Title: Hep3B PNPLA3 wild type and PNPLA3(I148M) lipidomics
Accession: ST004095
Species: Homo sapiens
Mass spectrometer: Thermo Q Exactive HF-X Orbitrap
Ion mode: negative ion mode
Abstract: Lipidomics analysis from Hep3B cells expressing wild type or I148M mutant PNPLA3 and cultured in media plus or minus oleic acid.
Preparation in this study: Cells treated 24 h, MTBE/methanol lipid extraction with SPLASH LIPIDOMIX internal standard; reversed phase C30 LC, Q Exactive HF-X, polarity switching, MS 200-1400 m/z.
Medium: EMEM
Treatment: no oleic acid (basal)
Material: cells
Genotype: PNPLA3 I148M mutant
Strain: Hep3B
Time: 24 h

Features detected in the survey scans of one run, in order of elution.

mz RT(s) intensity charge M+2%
552.367 284 4.6e4 1 -
464.314 288 2.4e5 1 -
299.259 295 6.6e4 1 -
554.383 296 4.7e4 1 -
582.378 297 1.0e5 1 -
494.325 301 1.2e5 1 -
635.417 310 7.9e4 1 -
249.964 317 1.6e5 1 -
400.156 317 6.1e4 1 -
344.979 317 4.3e4 - -
255.233 318 1.8e5 1 -
355.158 318 1.6e5 1 -
473.282 318 8.0e4 1 -
300.975 318 4.4e4 - -
274.977 318 3.4e4 - -
595.325 318 3.4e4 - -
316.948 318 1.3e5 - -
294.950 318 8.0e4 - -
371.153 318 7.5e4 - -
207.088 318 7.2e4 - -
452.923 318 6.4e4 - -
481.332 318 4.9e4 - -
576.863 318 4.6e4 - -
215.128 318 3.7e4 - -
221.154 318 3.6e4 - -
829.593 319 4.2e4 1 -
508.876 319 4.0e4 - -
407.169 319 3.9e4 - -
288.937 319 3.6e4 - -
715.613 321 6.6e4 - -
758.588 322 6.0e4 1 -
368.961 324 6.8e4 - -
271.016 325 1.7e5 - -
348.954 325 4.8e4 - -
378.918 326 1.1e5 - -
840.622 326 9.3e4 - -
816.607 326 7.1e4 - -
760.586 326 5.4e4 - -
227.982 326 3.9e4 - -
735.582 327 2.0e5 - -
